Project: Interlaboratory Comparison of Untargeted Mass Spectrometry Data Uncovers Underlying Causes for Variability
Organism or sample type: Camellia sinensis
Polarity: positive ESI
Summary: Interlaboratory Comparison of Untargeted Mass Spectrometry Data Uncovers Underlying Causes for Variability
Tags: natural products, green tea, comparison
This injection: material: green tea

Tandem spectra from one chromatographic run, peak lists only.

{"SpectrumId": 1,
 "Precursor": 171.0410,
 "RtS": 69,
 "ms2": {"89.9405": 100.0, "96.9613": 92.0, "107.0135": 28.9, "109.0284": 52.6, "111.0922": 11.5, "112.9561": 77.0, "125.0235": 28.5, "127.0378": 49.0, "128.9507": 75.3, "129.1024": 10.5, "130.0870": 37.8, "130.9672": 83.6, "153.0194": 65.2, "158.0818": 38.4}}

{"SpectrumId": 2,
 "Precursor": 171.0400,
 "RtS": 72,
 "ms2": {"71.9292": 19.1, "84.0449": 35.9, "89.9401": 92.6, "96.9619": 79.2, "107.0128": 14.2, "109.0286": 17.1, "112.9562": 79.6, "127.0378": 22.2, "128.9509": 71.9, "129.1039": 38.4, "130.0491": 16.7, "130.9677": 93.6, "153.0187": 45.6, "158.0818": 100.0}}

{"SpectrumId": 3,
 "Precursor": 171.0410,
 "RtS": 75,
 "ms2": {"71.9289": 15.4, "84.0437": 17.5, "89.9405": 94.2, "96.9608": 97.2, "97.9634": 13.3, "107.0115": 13.1, "109.0296": 16.7, "112.9564": 100.0, "113.9610": 12.5, "127.0388": 25.2, "128.9515": 69.7, "130.9670": 91.9, "153.0180": 32.7, "158.0823": 53.7}}

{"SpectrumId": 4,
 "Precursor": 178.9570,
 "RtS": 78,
 "ms2": {"84.9598": 17.0, "86.0045": 12.2, "97.9689": 91.2, "97.9962": 30.8, "98.9937": 10.2, "107.0005": 65.9, "107.9984": 10.3, "116.0060": 37.5, "120.9912": 20.3, "134.9562": 58.0, "139.0009": 100.0, "140.9977": 9.7, "141.9590": 37.5, "163.0880": 15.2}}

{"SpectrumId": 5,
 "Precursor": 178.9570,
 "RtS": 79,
 "ms2": {"76.9984": 15.3, "84.9577": 12.1, "95.9736": 16.8, "97.9696": 79.8, "97.9959": 20.4, "100.9340": 12.3, "107.0015": 29.5, "107.9974": 13.5, "116.0054": 42.7, "120.9898": 20.5, "134.0958": 11.6, "134.9576": 37.9, "139.0014": 100.0, "141.9597": 24.8}}

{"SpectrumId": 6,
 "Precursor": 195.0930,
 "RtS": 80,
 "ms2": {"72.9360": 5.7, "79.0219": 4.0, "105.9175": 3.0, "110.0716": 4.6, "113.9639": 11.4, "115.9377": 9.2, "118.9253": 25.4, "133.9486": 50.8, "134.9565": 22.2, "135.0445": 12.6, "135.9445": 3.2, "136.9342": 8.0, "138.0665": 100.0, "139.0680": 6.3}}

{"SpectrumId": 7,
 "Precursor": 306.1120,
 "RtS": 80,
 "ms2": {"138.0554": 55.3, "139.0395": 100.0, "140.0416": 9.4, "151.0403": 6.8, "163.0393": 17.6, "168.0665": 54.3, "169.0625": 5.1, "180.0645": 6.0, "181.0526": 9.1, "200.9058": 7.2, "212.9050": 5.8, "230.9162": 88.7, "264.1201": 5.0, "292.1200": 6.4}}

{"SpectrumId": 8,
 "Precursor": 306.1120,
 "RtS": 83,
 "ms2": {"112.0781": 5.9, "138.0553": 74.1, "139.0399": 42.7, "139.0605": 6.3, "140.0429": 6.6, "150.9527": 7.6, "162.0579": 5.5, "163.0371": 13.7, "168.0670": 14.8, "168.9196": 11.0, "200.9084": 8.9, "212.9065": 9.8, "228.9203": 8.5, "230.9158": 100.0}}

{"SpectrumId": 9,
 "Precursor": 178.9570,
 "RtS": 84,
 "ms2": {"76.9982": 11.4, "86.0044": 17.5, "95.9739": 10.8, "97.9693": 100.0, "97.9945": 29.2, "98.9608": 13.9, "107.0005": 53.1, "113.9647": 12.0, "116.0067": 64.8, "118.0041": 7.4, "120.9922": 16.3, "134.9565": 54.0, "139.0011": 90.5, "141.9598": 46.2}}

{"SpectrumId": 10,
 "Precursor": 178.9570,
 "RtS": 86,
 "ms2": {"76.9961": 16.9, "84.9597": 13.1, "86.0046": 18.8, "95.9742": 14.9, "97.9688": 99.9, "97.9949": 46.4, "98.9626": 13.8, "107.0007": 79.2, "108.9894": 13.1, "116.0064": 40.6, "120.9903": 31.0, "134.9565": 33.2, "139.0005": 100.0, "141.9591": 40.6}}

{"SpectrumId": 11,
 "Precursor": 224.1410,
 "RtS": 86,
 "ms2": {"79.0536": 6.2, "93.0708": 39.0, "97.9681": 11.4, "101.9514": 4.7, "119.0497": 6.2, "120.0786": 5.5, "121.0650": 31.0, "146.9978": 7.4, "148.9557": 8.3, "150.9510": 5.3, "165.0554": 100.0, "166.0586": 12.7, "177.0553": 6.9, "178.9508": 6.5}}

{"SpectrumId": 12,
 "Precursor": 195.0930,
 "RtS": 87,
 "ms2": {"61.0125": 2.6, "72.9367": 7.7, "110.0718": 7.0, "113.9644": 20.7, "114.9485": 4.5, "115.9396": 7.1, "118.9243": 32.5, "133.9487": 39.1, "134.9558": 22.2, "135.0447": 10.0, "135.9455": 2.6, "136.9332": 6.3, "138.0669": 100.0, "139.0697": 6.9}}

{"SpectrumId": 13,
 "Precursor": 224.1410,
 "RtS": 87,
 "ms2": {"60.0799": 4.0, "79.0547": 4.4, "93.0711": 28.7, "97.9689": 5.4, "101.9491": 5.6, "121.0647": 26.2, "122.0670": 4.1, "136.9373": 3.0, "137.9657": 3.1, "141.9357": 3.3, "141.9572": 4.3, "165.0549": 100.0, "166.0622": 6.2, "182.9559": 3.3}}

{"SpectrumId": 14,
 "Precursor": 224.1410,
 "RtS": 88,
 "ms2": {"79.0550": 6.6, "93.0700": 33.9, "97.9701": 7.9, "101.9505": 8.7, "119.0490": 4.9, "121.0646": 28.2, "133.9483": 4.4, "141.9598": 5.5, "142.9515": 4.2, "148.9572": 4.9, "150.9516": 6.4, "165.0549": 100.0, "166.0573": 12.9, "180.0741": 4.5}}

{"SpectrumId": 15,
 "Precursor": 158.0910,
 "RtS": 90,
 "ms2": {"76.9987": 24.7, "79.0206": 7.6, "85.0287": 11.0, "86.0050": 28.6, "97.9953": 36.8, "98.9946": 8.8, "107.0004": 100.0, "107.9989": 10.8, "108.9980": 10.0, "116.0056": 76.2, "117.0052": 14.3, "118.0001": 8.7, "130.0477": 7.1, "130.0873": 18.2}}

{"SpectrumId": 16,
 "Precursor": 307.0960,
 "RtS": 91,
 "ms2": {"138.0664": 4.0, "139.0395": 100.0, "140.0442": 6.2, "151.0394": 7.2, "163.0394": 10.2, "169.0489": 5.0, "181.0521": 9.8, "181.0728": 11.8, "205.9894": 9.9, "219.0189": 11.0, "230.9160": 8.3, "233.9838": 8.1, "249.9998": 4.5, "251.9944": 32.2}}

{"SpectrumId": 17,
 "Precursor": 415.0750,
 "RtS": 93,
 "ms2": {"139.0387": 4.7, "177.0559": 4.3, "205.0500": 16.7, "206.0524": 2.4, "229.0495": 2.4, "250.1081": 100.0, "251.1110": 8.6, "262.1069": 12.1, "274.1131": 4.9, "327.0874": 9.4, "332.9673": 3.9, "355.0847": 5.1, "400.1407": 18.8, "401.1403": 2.9}}

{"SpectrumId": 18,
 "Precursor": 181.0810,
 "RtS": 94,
 "ms2": {"97.9697": 74.9, "108.0546": 16.2, "110.0734": 11.6, "135.0446": 11.4, "135.0672": 21.7, "137.0826": 49.7, "138.0670": 63.3, "138.9995": 12.4, "141.9592": 28.4, "153.0409": 14.5, "154.0491": 12.0, "163.0381": 31.1, "163.0625": 100.0, "164.0653": 15.3}}

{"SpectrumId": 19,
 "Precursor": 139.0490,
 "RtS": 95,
 "ms2": {"67.9929": 9.7, "76.9983": 16.0, "86.0044": 51.5, "93.0348": 13.3, "97.9671": 9.3, "98.9612": 100.0, "98.9870": 34.6, "100.9562": 31.5, "102.0139": 87.2, "106.9996": 12.5, "110.0688": 9.9, "111.0449": 29.4, "116.0063": 15.6, "121.0300": 36.5}}

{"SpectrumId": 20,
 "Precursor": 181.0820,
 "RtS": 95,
 "ms2": {"84.9603": 9.0, "97.9693": 100.0, "108.0562": 11.4, "109.0302": 13.2, "135.0672": 16.4, "137.0820": 27.5, "138.0665": 45.6, "139.0019": 23.7, "141.9601": 41.1, "153.0448": 11.0, "154.0521": 8.4, "163.0623": 70.0, "164.0649": 13.4, "167.0330": 8.9}}

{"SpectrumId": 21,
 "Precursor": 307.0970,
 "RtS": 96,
 "ms2": {"123.0445": 2.3, "139.0398": 100.0, "140.0433": 9.1, "151.0395": 6.0, "163.0392": 12.3, "169.0500": 4.7, "181.0509": 9.3, "195.0647": 3.7, "212.9082": 2.5, "223.0595": 2.3, "228.9200": 1.7, "230.9177": 18.0, "232.9093": 2.4, "247.0586": 2.1}}

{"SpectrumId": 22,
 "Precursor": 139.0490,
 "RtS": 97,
 "ms2": {"60.9872": 14.2, "67.9927": 24.7, "76.9986": 16.1, "79.0208": 19.0, "86.0038": 40.2, "98.9618": 89.6, "98.9839": 19.0, "100.9578": 24.3, "102.0132": 100.0, "107.0012": 17.1, "110.0718": 12.0, "111.0440": 16.0, "116.0054": 15.3, "121.0768": 47.7}}

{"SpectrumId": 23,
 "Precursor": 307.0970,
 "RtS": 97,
 "ms2": {"139.0394": 100.0, "140.0429": 10.3, "151.0394": 7.8, "163.0384": 15.4, "169.0498": 5.1, "181.0501": 9.7, "212.9095": 4.6, "215.1396": 5.6, "217.1089": 14.0, "228.9185": 3.9, "230.9164": 37.9, "243.1711": 6.6, "247.0558": 6.6, "261.0927": 3.6}}

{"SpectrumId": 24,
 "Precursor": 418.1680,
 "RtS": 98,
 "ms2": {"139.0393": 4.3, "177.0569": 6.5, "205.0504": 18.8, "250.1072": 100.0, "251.1119": 16.3, "262.1078": 11.0, "263.1135": 3.5, "327.0881": 7.6, "333.0598": 3.2, "334.0361": 3.4, "335.0409": 2.8, "355.0780": 3.8, "400.1379": 17.2, "401.1382": 4.6}}

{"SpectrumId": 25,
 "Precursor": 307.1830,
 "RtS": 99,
 "ms2": {"84.0805": 26.9, "136.0612": 14.4, "139.0394": 93.2, "140.0419": 6.4, "151.0394": 7.2, "163.0402": 18.4, "181.0501": 8.3, "215.1386": 58.0, "216.1404": 7.0, "230.9166": 57.8, "243.1711": 100.0, "244.1731": 13.4, "247.0573": 8.0, "262.1128": 9.4}}

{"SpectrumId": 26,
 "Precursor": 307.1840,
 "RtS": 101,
 "ms2": {"114.0919": 13.8, "139.0394": 100.0, "140.0453": 11.6, "151.0394": 5.7, "163.0396": 16.1, "177.0978": 5.4, "200.9046": 7.1, "215.1395": 6.3, "230.9184": 55.7, "231.0289": 11.7, "233.0415": 7.1, "243.1706": 11.5, "249.0411": 22.7, "263.1403": 10.9}}

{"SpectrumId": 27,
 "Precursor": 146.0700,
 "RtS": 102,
 "ms2": {"62.0182": 29.9, "79.0210": 17.2, "84.0443": 16.2, "89.9413": 32.8, "91.0548": 40.3, "96.9619": 18.9, "105.9820": 33.8, "112.9572": 23.6, "114.9859": 54.4, "116.9125": 20.6, "118.0666": 49.8, "119.0509": 55.0, "123.9929": 20.8, "134.9209": 100.0}}

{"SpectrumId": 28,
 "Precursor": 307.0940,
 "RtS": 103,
 "ms2": {"139.0396": 100.0, "140.0421": 9.3, "151.0401": 6.7, "163.0392": 13.7, "200.9118": 12.2, "212.9092": 5.3, "223.9404": 6.0, "230.9158": 90.6, "231.0338": 5.9, "232.9153": 5.7, "247.0598": 5.7, "249.0402": 14.4, "249.8724": 6.4, "265.9637": 6.1}}

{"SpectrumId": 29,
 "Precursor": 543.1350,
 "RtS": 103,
 "ms2": {"139.0408": 41.4, "153.0218": 9.9, "177.0535": 8.3, "205.0545": 8.1, "209.0376": 12.2, "209.0481": 9.4, "217.0480": 27.8, "221.0517": 8.2, "223.0574": 38.1, "235.0604": 100.0, "236.0672": 21.1, "327.0822": 7.1, "373.0885": 19.8, "374.0908": 6.8}}

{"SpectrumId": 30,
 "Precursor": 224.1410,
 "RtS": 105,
 "ms2": {"58.0642": 4.4, "79.0550": 9.2, "93.0705": 27.6, "97.9692": 12.0, "101.9497": 7.4, "121.0647": 28.3, "122.0689": 3.9, "137.9655": 3.4, "138.9734": 2.9, "141.9594": 9.7, "165.0559": 100.0, "166.0467": 3.9, "166.0575": 11.1, "177.0576": 4.5}}

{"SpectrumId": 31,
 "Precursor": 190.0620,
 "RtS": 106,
 "ms2": {"61.0104": 1.9, "102.9291": 3.4, "117.9135": 1.3, "132.9410": 6.4, "135.0445": 3.2, "135.9275": 4.3, "144.0450": 100.0, "144.0779": 1.2, "145.0481": 9.3, "150.9515": 17.3, "162.0551": 21.6, "163.0608": 2.2, "172.0407": 35.8, "173.0435": 4.5}}

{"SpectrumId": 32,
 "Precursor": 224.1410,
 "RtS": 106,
 "ms2": {"58.0654": 2.4, "79.0543": 7.7, "93.0697": 36.6, "94.0727": 2.9, "97.9700": 12.9, "101.9508": 11.4, "113.9646": 2.7, "119.0527": 4.0, "121.0651": 34.8, "141.9580": 12.4, "165.0554": 100.0, "165.9102": 3.2, "166.0589": 11.9, "207.1111": 4.0}}

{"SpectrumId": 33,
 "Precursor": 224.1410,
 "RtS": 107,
 "ms2": {"60.0814": 3.8, "77.0365": 3.7, "79.0558": 4.7, "91.0553": 3.3, "93.0702": 43.0, "97.9696": 15.4, "101.9500": 8.5, "121.0636": 25.0, "141.9576": 5.8, "146.9973": 3.9, "150.9533": 3.4, "165.0558": 100.0, "166.0608": 14.7, "170.0563": 4.1}}

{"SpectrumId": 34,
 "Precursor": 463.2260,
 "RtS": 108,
 "ms2": {"153.0172": 3.2, "205.0491": 8.3, "250.1077": 100.0, "251.1106": 16.7, "252.1147": 3.2, "262.1080": 9.9, "263.1129": 2.9, "274.1068": 3.1, "327.0818": 2.4, "355.0823": 4.0, "400.1382": 23.5, "401.1440": 5.8, "418.1499": 40.6, "419.1510": 9.2}}

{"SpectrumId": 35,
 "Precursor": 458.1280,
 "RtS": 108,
 "ms2": {"138.0553": 35.8, "139.0399": 100.0, "140.0431": 7.3, "153.0188": 18.3, "162.0544": 2.7, "163.0390": 5.7, "168.0666": 3.2, "180.0656": 15.3, "288.0870": 36.6, "289.0896": 5.5, "306.0966": 6.4, "320.0763": 51.1, "321.0788": 9.2, "333.0659": 3.5}}

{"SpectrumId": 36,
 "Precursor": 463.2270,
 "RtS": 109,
 "ms2": {"139.0425": 2.4, "153.0194": 100.0, "171.0292": 4.1, "175.1091": 3.2, "223.0587": 8.1, "250.1062": 31.9, "251.1051": 3.5, "251.1196": 3.9, "262.1073": 2.5, "297.0583": 6.8, "303.0450": 2.7, "400.1400": 10.9, "418.1488": 22.8, "419.1534": 7.6}}

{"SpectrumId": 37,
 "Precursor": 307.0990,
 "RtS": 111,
 "ms2": {"139.0397": 100.0, "145.0490": 9.4, "151.0394": 11.3, "168.9175": 11.1, "169.0545": 9.6, "180.9571": 8.2, "181.0487": 9.4, "212.9051": 7.6, "221.9859": 19.7, "230.9167": 82.5, "231.9149": 8.5, "233.0390": 7.9, "265.9754": 12.1, "307.1010": 24.9}}

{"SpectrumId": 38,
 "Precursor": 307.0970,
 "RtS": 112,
 "ms2": {"139.0395": 100.0, "140.0437": 7.3, "147.0462": 1.9, "151.0403": 4.7, "163.0404": 11.2, "169.0499": 3.8, "181.0498": 10.4, "192.9629": 3.5, "195.0643": 3.9, "221.9832": 1.9, "223.0593": 3.0, "230.9154": 13.5, "247.0603": 3.0, "289.0699": 2.6}}

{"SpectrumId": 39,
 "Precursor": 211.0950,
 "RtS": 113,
 "ms2": {"96.9615": 69.0, "98.9759": 40.3, "128.9498": 45.9, "133.9485": 44.9, "140.0689": 54.3, "150.0320": 65.4, "151.0394": 68.7, "152.9009": 46.5, "154.0613": 84.8, "169.9058": 100.0, "170.9176": 67.4, "182.0780": 42.3, "194.0826": 74.9, "196.0630": 48.2}}

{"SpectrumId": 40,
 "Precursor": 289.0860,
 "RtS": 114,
 "ms2": {"111.0089": 3.7, "123.0455": 2.3, "134.9584": 2.0, "139.0396": 100.0, "140.0435": 8.8, "151.0397": 8.0, "163.0393": 11.5, "164.0445": 1.4, "179.0347": 2.7, "179.0696": 4.9, "205.0496": 14.4, "206.0542": 1.5, "261.0767": 1.4, "271.0614": 3.6}}

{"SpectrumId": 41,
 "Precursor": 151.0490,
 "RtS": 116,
 "ms2": {"70.9417": 6.6, "72.9375": 41.2, "95.0498": 5.7, "102.9324": 3.9, "107.0549": 3.8, "111.9695": 8.3, "111.9841": 5.5, "113.9645": 100.0, "123.0453": 58.3, "124.0494": 5.9, "125.0247": 3.9, "125.0608": 5.9, "133.0281": 34.6, "135.0439": 6.1}}

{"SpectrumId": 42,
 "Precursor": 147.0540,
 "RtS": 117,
 "ms2": {"91.0548": 38.8, "92.0574": 4.0, "119.0495": 100.0, "120.0532": 8.1, "123.0460": 2.0, "134.9202": 1.3}}

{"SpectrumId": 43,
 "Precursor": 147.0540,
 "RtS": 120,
 "ms2": {"72.9368": 7.8, "89.9412": 14.6, "91.0548": 58.5, "105.9551": 9.1, "105.9845": 9.4, "112.9516": 6.0, "112.9597": 9.0, "114.9866": 18.2, "119.0492": 100.0, "120.0502": 6.2, "123.0438": 8.4, "123.9916": 6.4, "134.9211": 15.8, "135.9267": 6.1}}

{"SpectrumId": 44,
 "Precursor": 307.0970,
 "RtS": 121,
 "ms2": {"139.0395": 100.0, "140.0422": 8.4, "147.0451": 5.1, "151.0397": 5.4, "163.0401": 10.8, "169.0495": 4.5, "180.9587": 6.9, "181.0497": 12.5, "195.0667": 2.3, "221.9825": 15.6, "223.0582": 3.8, "223.9890": 2.3, "230.9185": 8.2, "265.9756": 7.6}}

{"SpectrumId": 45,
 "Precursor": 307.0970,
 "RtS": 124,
 "ms2": {"139.0399": 100.0, "140.0423": 12.1, "147.0452": 3.8, "151.0400": 7.8, "163.0383": 10.0, "169.0511": 4.3, "180.9582": 2.3, "181.0503": 8.9, "195.0651": 1.6, "212.9090": 1.5, "221.9861": 3.0, "223.0570": 3.2, "230.9149": 15.5, "265.9680": 1.4}}

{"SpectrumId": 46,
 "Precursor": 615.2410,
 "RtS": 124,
 "ms2": {"157.1335": 2.1, "205.0503": 4.6, "238.1065": 2.3, "250.1075": 100.0, "251.1114": 16.3, "252.1136": 2.3, "262.1074": 63.0, "263.1112": 10.5, "355.0834": 2.5, "400.1396": 29.6, "401.1425": 7.6, "570.1609": 41.0, "571.1640": 13.4, "572.1668": 3.5}}

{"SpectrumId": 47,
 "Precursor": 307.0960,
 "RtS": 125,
 "ms2": {"112.0761": 45.4, "139.0396": 100.0, "140.0438": 8.3, "151.0403": 5.7, "158.0801": 5.0, "163.0395": 14.9, "166.0846": 15.4, "181.0500": 9.4, "182.0492": 9.9, "214.0742": 21.0, "223.0574": 5.3, "228.0536": 5.2, "228.9938": 5.9, "230.9162": 10.5}}

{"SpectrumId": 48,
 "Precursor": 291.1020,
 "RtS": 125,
 "ms2": {"123.0447": 44.1, "124.0480": 3.8, "139.0398": 100.0, "139.0732": 2.4, "140.0433": 8.2, "147.0447": 16.0, "150.1110": 11.4, "151.0397": 3.2, "165.0551": 22.0, "166.0585": 2.7, "169.0500": 3.1, "207.0654": 15.7, "249.0752": 2.8, "273.0753": 3.0}}

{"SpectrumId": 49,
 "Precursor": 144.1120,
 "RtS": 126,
 "ms2": {"71.0494": 15.3, "84.0442": 19.7, "84.0811": 29.2, "85.0481": 1.2, "85.0844": 1.7, "99.0450": 2.8, "112.0765": 100.0, "112.1069": 3.6, "113.0794": 7.9}}

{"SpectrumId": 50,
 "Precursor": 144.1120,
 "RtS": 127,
 "ms2": {"71.0494": 15.3, "84.0448": 21.2, "84.0811": 30.5, "85.0479": 1.2, "85.0847": 2.2, "99.0446": 3.0, "112.0765": 100.0, "112.1067": 3.1, "113.0792": 7.5}}

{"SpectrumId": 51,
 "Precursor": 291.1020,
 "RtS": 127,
 "ms2": {"112.0765": 6.1, "123.0447": 39.6, "124.0472": 4.2, "139.0396": 100.0, "140.0419": 10.2, "147.0439": 15.1, "150.1109": 36.5, "151.1136": 4.2, "163.0376": 3.3, "165.0552": 18.2, "207.0653": 16.2, "233.0445": 4.2, "249.0772": 3.5, "275.0524": 5.8}}

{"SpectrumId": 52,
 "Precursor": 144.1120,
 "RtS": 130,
 "ms2": {"71.0492": 16.0, "84.0447": 16.3, "84.0821": 26.8, "91.0551": 1.3, "99.0446": 2.2, "102.0138": 2.3, "103.9554": 7.4, "105.9551": 4.3, "105.9815": 1.4, "112.0758": 100.0, "113.0782": 3.3, "118.0672": 1.4, "119.0518": 2.1, "125.0297": 2.0}}

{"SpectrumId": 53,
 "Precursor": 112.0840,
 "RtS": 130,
 "ms2": {"57.0529": 6.4, "70.0507": 10.7, "72.9394": 35.0, "82.0471": 4.9, "83.0583": 22.4, "84.0451": 100.0, "84.0723": 6.1, "84.0833": 8.7, "89.0382": 12.9, "95.0260": 21.8, "96.0569": 13.5, "98.9629": 24.9}}

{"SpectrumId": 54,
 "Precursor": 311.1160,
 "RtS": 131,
 "ms2": {"139.0365": 5.7, "148.9973": 4.7, "163.0391": 10.6, "165.9371": 8.9, "194.0802": 100.0, "195.0358": 5.7, "195.0867": 14.8, "195.9365": 8.7, "214.0634": 14.0, "233.0346": 6.4, "251.0206": 25.3, "251.9973": 9.5, "252.0231": 6.1, "278.1111": 9.6}}

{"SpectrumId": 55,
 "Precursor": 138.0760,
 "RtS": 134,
 "ms2": {"69.0453": 18.7, "76.9980": 5.8, "83.0611": 27.6, "86.0045": 7.5, "94.0294": 24.7, "98.9613": 18.6, "98.9850": 6.1, "109.0398": 14.4, "110.0715": 100.0, "111.0546": 6.6, "111.0751": 7.8, "112.0400": 13.3, "122.0249": 51.6, "123.0434": 14.2}}

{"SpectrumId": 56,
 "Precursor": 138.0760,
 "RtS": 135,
 "ms2": {"69.0449": 17.8, "76.9988": 6.6, "83.0611": 19.1, "86.0036": 6.4, "96.9596": 8.5, "98.9626": 38.2, "98.9852": 11.2, "100.9568": 7.1, "109.0400": 11.3, "110.0718": 100.0, "111.0474": 7.7, "116.0048": 6.8, "122.0255": 8.4, "123.0423": 15.8}}

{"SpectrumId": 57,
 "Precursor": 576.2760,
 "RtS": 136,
 "ms2": {"127.0396": 5.8, "139.0388": 4.2, "250.1077": 100.0, "251.1098": 14.0, "262.1093": 5.7, "271.0577": 4.1, "287.0590": 4.1, "289.0698": 4.5, "291.0849": 6.9, "384.1463": 23.9, "385.1449": 6.7, "402.1539": 46.9, "403.1577": 11.3, "409.0869": 7.7}}

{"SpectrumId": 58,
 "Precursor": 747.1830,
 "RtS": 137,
 "ms2": {"123.0441": 30.2, "127.0399": 46.4, "139.0400": 25.9, "263.0557": 23.6, "273.0760": 22.9, "275.0558": 43.1, "287.0555": 100.0, "299.0565": 20.4, "305.0657": 66.7, "317.0650": 49.8, "409.0933": 28.2, "425.0880": 71.8, "443.0974": 60.4, "579.1149": 25.2}}

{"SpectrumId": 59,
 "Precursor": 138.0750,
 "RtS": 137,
 "ms2": {"69.0453": 17.5, "80.9753": 6.1, "83.0600": 29.8, "86.0020": 15.2, "93.0334": 7.8, "98.9611": 72.5, "98.9841": 30.8, "100.9557": 15.7, "109.0432": 10.7, "110.0714": 100.0, "111.0504": 18.8, "115.0530": 6.7, "121.0306": 8.7, "123.0426": 15.3}}

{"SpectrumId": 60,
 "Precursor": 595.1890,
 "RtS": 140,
 "ms2": {"313.0691": 36.6, "415.1028": 31.3, "427.1007": 23.1, "433.1118": 98.5, "439.1031": 22.4, "457.1130": 100.0, "458.1153": 25.4, "475.1231": 24.1, "481.1147": 27.5, "499.1223": 23.5, "511.1208": 30.2, "541.1303": 30.0, "559.1433": 30.9, "577.1579": 32.8}}

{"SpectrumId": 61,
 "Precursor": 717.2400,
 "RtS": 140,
 "ms2": {"84.0444": 5.0, "129.1029": 4.7, "147.0430": 21.4, "147.0558": 4.9, "158.0825": 5.6, "175.1077": 100.0, "176.1119": 8.3, "223.0607": 9.2, "235.0616": 18.3, "250.1087": 13.5, "287.0344": 5.4, "570.1613": 4.8, "571.1669": 6.1, "698.1537": 7.4}}

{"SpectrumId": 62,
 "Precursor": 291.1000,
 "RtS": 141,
 "ms2": {"123.0449": 42.6, "124.0465": 3.0, "139.0399": 100.0, "140.0434": 9.6, "147.0450": 15.6, "148.0479": 2.7, "151.0407": 3.1, "161.0596": 3.0, "163.0399": 3.4, "165.0554": 23.4, "207.0664": 15.0, "231.0660": 2.8, "249.0739": 3.0, "273.0741": 3.8}}

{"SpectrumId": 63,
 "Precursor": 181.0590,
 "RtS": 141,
 "ms2": {"95.9739": 5.8, "97.9688": 100.0, "98.9611": 15.2, "100.9319": 6.8, "113.9626": 8.1, "131.9784": 2.6, "135.0913": 6.7, "139.0020": 11.9, "139.0363": 3.6, "140.9655": 7.7, "141.9592": 46.6, "153.0162": 3.0, "163.0396": 3.1, "165.0204": 4.9}}

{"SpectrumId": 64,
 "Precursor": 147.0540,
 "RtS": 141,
 "ms2": {"65.0393": 1.1, "91.0549": 38.6, "92.0578": 3.8, "114.9858": 1.2, "119.0497": 100.0, "119.0809": 1.0, "120.0536": 9.3, "123.0438": 2.4}}

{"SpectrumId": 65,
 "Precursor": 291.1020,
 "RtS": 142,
 "ms2": {"123.0449": 45.6, "124.0482": 3.5, "139.0399": 100.0, "139.0746": 5.3, "140.0430": 7.9, "147.0449": 16.1, "151.0399": 2.9, "161.0599": 2.5, "163.0399": 2.6, "165.0554": 21.3, "169.0502": 3.1, "207.0658": 14.7, "249.0760": 2.6, "273.0759": 2.9}}

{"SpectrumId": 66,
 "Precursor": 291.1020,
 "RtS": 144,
 "ms2": {"123.0445": 45.2, "124.0475": 4.0, "139.0397": 100.0, "140.0430": 10.8, "147.0444": 16.8, "151.0395": 3.1, "161.0598": 2.2, "163.0400": 3.3, "165.0552": 20.4, "169.0491": 2.9, "179.0695": 2.4, "207.0655": 15.2, "249.0752": 2.7, "273.0771": 3.0}}

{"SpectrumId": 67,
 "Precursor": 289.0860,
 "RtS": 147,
 "ms2": {"111.0083": 2.1, "123.0443": 13.2, "139.0395": 100.0, "140.0429": 8.9, "147.0458": 4.4, "151.0394": 6.8, "163.0393": 12.1, "165.0556": 6.7, "179.0706": 3.3, "205.0494": 10.8, "206.9396": 3.4, "207.0663": 5.0, "208.9745": 2.7, "271.0587": 3.5}}

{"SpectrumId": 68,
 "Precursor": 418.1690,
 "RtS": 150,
 "ms2": {"139.0386": 3.5, "177.0540": 2.8, "205.0503": 16.5, "206.0541": 2.2, "229.0501": 2.2, "250.1075": 100.0, "251.1113": 15.5, "252.1131": 2.3, "262.1077": 11.3, "274.1077": 5.0, "327.0861": 7.2, "355.0815": 5.4, "400.1382": 16.3, "401.1416": 4.5}}

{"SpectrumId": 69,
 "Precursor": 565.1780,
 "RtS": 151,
 "ms2": {"379.0816": 25.9, "409.0927": 71.1, "427.1032": 100.0, "428.1064": 24.5, "445.1094": 19.0, "457.1120": 19.3, "481.1140": 36.3, "493.1131": 18.8, "499.1243": 34.5, "511.1243": 72.6, "512.1275": 23.0, "529.1346": 58.6, "530.1379": 17.6, "547.1451": 39.3}}

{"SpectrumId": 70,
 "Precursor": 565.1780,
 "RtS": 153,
 "ms2": {"379.0804": 21.7, "391.0804": 16.8, "409.0914": 66.9, "410.0931": 17.2, "427.1016": 100.0, "428.1044": 24.7, "481.1121": 33.3, "493.1122": 13.7, "499.1248": 31.8, "511.1225": 68.8, "512.1268": 22.0, "529.1337": 52.0, "530.1372": 15.1, "547.1436": 34.8}}

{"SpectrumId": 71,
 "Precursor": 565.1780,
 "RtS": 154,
 "ms2": {"379.0822": 35.5, "397.0916": 35.0, "409.0919": 71.6, "427.1019": 100.0, "445.1130": 37.0, "457.1118": 36.8, "469.1130": 41.0, "481.1132": 43.1, "493.1126": 27.8, "499.1237": 47.5, "511.1233": 87.9, "512.1268": 28.1, "529.1351": 75.3, "547.1448": 50.1}}

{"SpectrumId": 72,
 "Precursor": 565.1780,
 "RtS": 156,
 "ms2": {"379.0797": 47.2, "397.0921": 60.4, "409.0924": 76.1, "427.1033": 95.1, "445.1123": 50.7, "451.1014": 40.1, "457.1136": 59.3, "469.1143": 49.8, "481.1109": 50.7, "493.1106": 39.4, "499.1230": 54.6, "511.1236": 100.0, "529.1335": 93.0, "547.1447": 82.8}}

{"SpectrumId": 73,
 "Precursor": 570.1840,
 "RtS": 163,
 "ms2": {"205.0503": 10.1, "217.0496": 2.3, "238.1082": 3.1, "250.1082": 100.0, "251.1106": 14.8, "252.1142": 1.9, "262.1075": 52.3, "263.1115": 8.1, "274.1090": 1.8, "282.0972": 2.1, "327.0880": 1.9, "355.0817": 2.8, "400.1401": 18.8, "401.1425": 4.0}}

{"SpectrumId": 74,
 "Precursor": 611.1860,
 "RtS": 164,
 "ms2": {"85.0285": 4.7, "91.0385": 4.1, "97.0294": 3.3, "139.0417": 4.2, "145.0503": 6.9, "153.0197": 7.3, "163.0598": 3.3, "175.1055": 10.2, "263.0540": 3.8, "287.0549": 100.0, "288.0584": 16.6, "289.0667": 6.9, "303.0500": 48.1, "304.0536": 6.5}}

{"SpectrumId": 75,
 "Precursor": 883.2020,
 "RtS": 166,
 "ms2": {"123.0451": 13.5, "151.0397": 13.0, "153.0188": 100.0, "271.0600": 82.7, "287.0542": 17.9, "303.0503": 14.1, "331.0428": 25.0, "393.0974": 41.3, "394.1004": 13.2, "409.0918": 69.1, "410.0966": 17.2, "441.0824": 17.9, "563.1182": 41.9, "564.1185": 14.3}}

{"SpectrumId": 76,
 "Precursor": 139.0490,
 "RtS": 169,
 "ms2": {"76.9967": 9.9, "79.0197": 14.5, "80.9751": 8.3, "86.0046": 25.6, "93.0358": 9.3, "97.9907": 8.7, "98.9611": 100.0, "98.9849": 51.2, "100.9584": 28.0, "102.0138": 84.5, "111.0442": 46.1, "116.9714": 10.6, "121.0285": 35.7, "123.0428": 10.6}}

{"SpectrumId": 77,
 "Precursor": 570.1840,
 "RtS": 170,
 "ms2": {"139.0399": 5.3, "217.0501": 7.0, "238.1077": 15.2, "250.1075": 19.7, "251.1110": 3.2, "262.1081": 100.0, "263.1105": 13.6, "266.1030": 5.1, "327.0866": 9.5, "355.0817": 24.0, "356.0856": 5.2, "400.1404": 68.3, "401.1422": 16.9, "418.1489": 3.7}}

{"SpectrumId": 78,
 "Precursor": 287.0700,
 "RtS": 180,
 "ms2": {"121.0276": 3.9, "123.0453": 10.4, "139.0394": 100.0, "140.0436": 7.9, "147.0428": 4.6, "153.0187": 15.6, "163.0389": 18.6, "165.0508": 4.1, "168.9139": 4.7, "205.0496": 8.3, "206.9348": 6.9, "231.0664": 25.4, "241.0478": 5.2, "271.0537": 4.4}}

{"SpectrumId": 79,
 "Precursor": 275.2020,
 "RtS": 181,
 "ms2": {"114.1021": 15.3, "128.1187": 23.0, "129.1021": 30.0, "131.0502": 32.2, "139.0403": 17.1, "144.0799": 13.8, "193.9308": 11.2, "195.9363": 9.9, "201.1391": 58.8, "202.1232": 100.0, "203.1251": 11.5, "219.1496": 43.2, "244.1440": 28.3, "258.1609": 59.4}}

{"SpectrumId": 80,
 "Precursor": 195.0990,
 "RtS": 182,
 "ms2": {"72.9370": 12.1, "93.0717": 4.2, "107.0867": 10.0, "110.0714": 6.8, "113.9640": 47.6, "133.1013": 9.6, "135.0445": 5.2, "135.1170": 18.2, "138.0668": 100.0, "139.0691": 4.8, "161.0977": 8.4, "165.0166": 2.9, "179.1066": 37.2, "180.1095": 3.7}}

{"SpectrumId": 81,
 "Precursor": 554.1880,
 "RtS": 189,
 "ms2": {"153.0189": 3.9, "177.0540": 3.4, "189.0556": 1.6, "205.0502": 7.2, "217.0520": 1.5, "236.0912": 1.5, "237.0734": 3.7, "250.1079": 100.0, "251.1100": 17.8, "262.1060": 24.0, "263.1096": 5.4, "339.0843": 4.3, "384.1451": 12.4, "385.1515": 3.8}}

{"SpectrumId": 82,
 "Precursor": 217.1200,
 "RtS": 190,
 "ms2": {"83.0500": 7.8, "87.0440": 2.2, "89.0230": 2.7, "89.0601": 4.5, "101.0597": 8.9, "111.0445": 48.7, "112.0480": 4.8, "127.0754": 4.9, "129.0551": 2.5, "155.0711": 100.0, "156.0742": 8.0, "173.0815": 67.1, "174.0842": 5.5, "199.0963": 6.5}}

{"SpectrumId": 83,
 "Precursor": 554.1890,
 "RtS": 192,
 "ms2": {"123.0444": 3.7, "153.0175": 1.6, "205.0502": 4.3, "217.0489": 5.1, "250.1075": 31.7, "251.1095": 5.5, "262.1079": 100.0, "263.1104": 16.8, "264.1105": 2.4, "311.0894": 2.9, "339.0860": 12.1, "340.0879": 2.5, "384.1441": 27.2, "385.1467": 5.8}}

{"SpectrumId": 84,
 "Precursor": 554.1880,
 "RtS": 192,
 "ms2": {"123.0433": 3.8, "205.0531": 2.0, "217.0506": 4.8, "238.1049": 1.7, "250.1073": 18.0, "251.1110": 3.3, "262.1081": 100.0, "263.1115": 18.8, "264.1125": 2.5, "311.0883": 2.6, "339.0852": 11.6, "340.0909": 2.5, "384.1443": 25.6, "385.1479": 6.0}}

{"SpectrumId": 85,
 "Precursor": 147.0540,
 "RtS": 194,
 "ms2": {"87.0041": 2.5, "91.0548": 44.6, "92.0591": 3.0, "105.9515": 10.2, "105.9588": 4.6, "112.9563": 5.7, "119.0498": 100.0, "120.0510": 5.6, "120.0597": 2.2, "123.0450": 26.3, "123.9904": 2.1, "131.0488": 10.7, "131.0884": 2.4, "134.9241": 2.1}}

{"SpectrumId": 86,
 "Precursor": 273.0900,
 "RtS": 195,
 "ms2": {"107.0502": 13.2, "123.0447": 56.7, "139.0398": 48.1, "147.0451": 47.5, "149.0614": 13.7, "150.9508": 17.2, "153.0190": 100.0, "154.0207": 6.3, "165.9383": 16.9, "179.9375": 17.3, "189.0560": 6.7, "193.9304": 9.3, "195.9367": 35.1, "255.0661": 7.6}}

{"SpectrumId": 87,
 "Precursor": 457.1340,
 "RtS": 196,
 "ms2": {"123.0448": 100.0, "124.0471": 10.4, "139.0396": 92.6, "140.0443": 6.3, "147.0433": 3.3, "151.0403": 23.4, "153.0174": 2.0, "165.0562": 2.3, "167.0351": 58.2, "168.0360": 4.2, "273.0767": 13.5, "274.0775": 2.3, "289.0703": 1.8, "291.0886": 5.5}}

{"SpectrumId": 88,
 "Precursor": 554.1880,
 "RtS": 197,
 "ms2": {"123.0436": 4.1, "139.0399": 1.7, "153.0163": 3.0, "205.0489": 10.6, "217.0504": 2.0, "250.1075": 100.0, "251.1121": 16.4, "252.1058": 2.1, "262.1087": 46.1, "263.1096": 7.5, "311.0875": 2.6, "339.0872": 3.5, "384.1436": 18.5, "385.1458": 6.0}}

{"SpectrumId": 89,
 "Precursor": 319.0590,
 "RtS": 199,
 "ms2": {"137.0562": 33.8, "139.0391": 27.2, "153.0174": 100.0, "163.0738": 29.3, "165.0504": 20.1, "169.0525": 25.9, "191.0802": 20.3, "193.0546": 28.5, "196.0214": 25.9, "218.0827": 25.3, "240.0661": 21.9, "241.9341": 25.9, "255.0980": 21.6, "263.0226": 27.7}}

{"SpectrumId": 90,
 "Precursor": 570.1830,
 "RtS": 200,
 "ms2": {"139.0391": 5.7, "205.0490": 2.6, "217.0507": 7.3, "238.1074": 14.9, "239.1076": 2.3, "250.1078": 11.4, "262.1077": 100.0, "263.1096": 17.5, "327.0866": 10.8, "328.0901": 2.7, "355.0814": 26.4, "356.0833": 6.2, "400.1392": 50.8, "401.1415": 14.2}}

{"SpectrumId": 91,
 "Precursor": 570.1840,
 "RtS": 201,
 "ms2": {"139.0382": 5.2, "153.0208": 3.6, "217.0490": 9.8, "238.1076": 15.3, "250.1072": 32.2, "251.1108": 5.5, "262.1075": 100.0, "263.1108": 16.0, "266.1021": 3.5, "327.0851": 11.7, "355.0819": 24.9, "356.0907": 5.8, "400.1399": 44.0, "401.1402": 14.2}}
